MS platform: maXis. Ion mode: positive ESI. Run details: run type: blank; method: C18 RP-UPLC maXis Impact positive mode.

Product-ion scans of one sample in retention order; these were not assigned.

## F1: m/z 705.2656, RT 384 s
391.1516 = 999
392.1546 = 265
337.1038 = 224
365.1351 = 80
407.0675 = 52
391.2484 = 41
409.0584 = 41
683.2597 = 38
393.1600 = 38
366.1338 = 28

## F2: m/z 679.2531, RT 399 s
365.1373 = 999
337.1049 = 510
366.1405 = 247
338.1051 = 142
367.1444 = 52

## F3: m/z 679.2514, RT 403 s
365.1374 = 999
337.1056 = 613
366.1404 = 248
338.1122 = 134

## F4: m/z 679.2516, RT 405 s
365.1366 = 999
337.1052 = 549
366.1404 = 210
338.1074 = 112
367.1425 = 27

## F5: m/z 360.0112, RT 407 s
163.0753 = 999
105.0337 = 765
164.0796 = 103
106.0365 = 59
215.0252 = 52
95.0488 = 35

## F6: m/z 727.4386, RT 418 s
727.4355 = 999
724.4210 = 103
133.0866 = 91
247.2090 = 60
451.2326 = 54
177.1112 = 53
291.2338 = 52
724.9498 = 38
725.4305 = 37
188.1039 = 27

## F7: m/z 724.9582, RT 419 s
133.0853 = 999
89.0606 = 959
177.1130 = 798
247.2065 = 601
291.2347 = 564
166.0898 = 454
495.2471 = 295
188.1040 = 277
337.1054 = 275
451.2304 = 248

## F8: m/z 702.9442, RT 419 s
247.2056 = 999
133.0858 = 977
407.0550 = 847
89.0584 = 832
177.1142 = 691
365.1367 = 665
451.2319 = 561
407.2057 = 475
147.0826 = 468
291.2366 = 468

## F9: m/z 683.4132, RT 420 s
683.4094 = 999
365.1380 = 105
366.1365 = 97
133.0839 = 62
89.0594 = 53
337.1062 = 50
680.3978 = 47
338.1114 = 46
247.2071 = 43
291.2357 = 41

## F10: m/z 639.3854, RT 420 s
639.3837 = 999
636.3799 = 73
133.0858 = 56
89.0602 = 54
177.1110 = 49
365.1354 = 45
636.8854 = 38
637.3793 = 34
247.2066 = 30
407.2048 = 29

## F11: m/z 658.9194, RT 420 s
247.2064 = 999
177.1093 = 479
89.0599 = 462
133.0849 = 430
337.1030 = 348
144.0787 = 335
451.2208 = 326
495.2551 = 304
210.1201 = 277
124.0824 = 267

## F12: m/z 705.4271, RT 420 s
705.4189 = 999
365.1401 = 192
177.1111 = 79
407.0626 = 68
89.0593 = 66
702.9257 = 58
409.0496 = 54
366.1412 = 51
702.4125 = 48
407.2054 = 43

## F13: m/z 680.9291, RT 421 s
365.1380 = 999
337.1073 = 442
366.1407 = 245
133.0862 = 107
338.1082 = 80
177.1154 = 79
247.2055 = 71
451.2324 = 42
291.2320 = 41
135.0813 = 34

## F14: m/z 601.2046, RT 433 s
601.2026 = 999
381.0982 = 186
233.0781 = 170
479.1735 = 86
382.1003 = 70
381.0708 = 66

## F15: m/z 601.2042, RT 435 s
601.2069 = 999
233.0802 = 200
381.0969 = 182
133.0864 = 116
479.1677 = 114
480.1757 = 53
177.1188 = 50
558.0247 = 44
415.2530 = 40

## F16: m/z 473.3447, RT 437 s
473.3457 = 999

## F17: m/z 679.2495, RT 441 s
365.1370 = 999
337.1049 = 387
366.1397 = 228
677.2980 = 103
338.1115 = 102
677.4329 = 66
367.1440 = 39

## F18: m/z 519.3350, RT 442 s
517.3732 = 999
519.3322 = 447
517.3021 = 74
516.3303 = 59
144.0782 = 47
149.0563 = 45

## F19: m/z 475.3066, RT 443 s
473.3464 = 999
475.3078 = 464
472.2919 = 54

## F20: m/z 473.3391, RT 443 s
149.0620 = 999
177.1175 = 928
89.0598 = 866

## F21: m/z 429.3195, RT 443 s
429.3202 = 999
105.0337 = 113
85.0292 = 70
215.0234 = 47

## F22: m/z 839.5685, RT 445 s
839.5725 = 999
337.1077 = 46

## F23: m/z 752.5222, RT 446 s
751.5187 = 999
752.5229 = 415
751.3820 = 11
752.3577 = 11

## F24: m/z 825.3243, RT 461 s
511.2090 = 999
512.2126 = 340
337.1049 = 142
513.2167 = 63
338.1102 = 27

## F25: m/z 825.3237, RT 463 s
511.2092 = 999
512.2134 = 349
337.1050 = 144
513.2145 = 62
338.1092 = 33

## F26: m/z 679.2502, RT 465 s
365.1369 = 999
337.1050 = 427
366.1390 = 201
677.4829 = 106
338.1071 = 75
367.1447 = 43

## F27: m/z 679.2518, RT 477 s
365.1381 = 999
337.1049 = 462
677.4847 = 422
366.1386 = 176
338.1110 = 117

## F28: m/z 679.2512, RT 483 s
365.1378 = 999
337.1044 = 443
677.4828 = 319
366.1364 = 229
338.1070 = 62
677.4095 = 38
339.1075 = 31
367.1501 = 30

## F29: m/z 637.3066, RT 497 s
581.2437 = 999
637.3083 = 403
582.2474 = 304
393.0871 = 280
525.1808 = 260
337.0249 = 233
526.1902 = 95
583.2486 = 61
394.0912 = 57
469.1209 = 47

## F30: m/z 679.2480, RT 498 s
581.2427 = 999
637.3055 = 846
582.2479 = 338
638.3080 = 313
365.1366 = 304
525.1799 = 245
393.0877 = 165
337.1051 = 145
366.1407 = 85
583.2499 = 77

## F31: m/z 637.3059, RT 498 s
581.2434 = 999
637.3060 = 376
393.0874 = 374
525.1813 = 326
582.2465 = 318
337.0244 = 265
526.1840 = 86
147.1174 = 75
394.0903 = 58
469.1189 = 58

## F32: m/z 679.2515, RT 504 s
365.1369 = 999
337.1061 = 488
366.1382 = 219
338.1093 = 93
367.1409 = 44
637.3024 = 27
581.2380 = 27
339.1127 = 21

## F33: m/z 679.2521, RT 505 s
365.1364 = 999
337.1056 = 455
366.1391 = 214
338.1073 = 128
367.1405 = 31
581.2454 = 26
339.1126 = 21

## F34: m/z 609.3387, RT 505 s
609.3417 = 999
337.1061 = 37
347.1773 = 31

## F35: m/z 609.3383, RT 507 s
609.3406 = 999
606.3993 = 69
337.1124 = 42

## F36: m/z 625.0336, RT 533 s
622.0287 = 999
623.0318 = 177
540.0059 = 104
477.9898 = 37
558.0171 = 35
393.9707 = 22
455.9871 = 20

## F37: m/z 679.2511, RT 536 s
365.1371 = 999
337.1065 = 439
366.1380 = 229
338.1107 = 86
367.1213 = 29

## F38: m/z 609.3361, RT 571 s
609.3405 = 999
337.1090 = 51

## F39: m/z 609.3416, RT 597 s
609.3401 = 999
337.1158 = 47

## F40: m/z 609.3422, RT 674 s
609.3401 = 999
607.3383 = 38
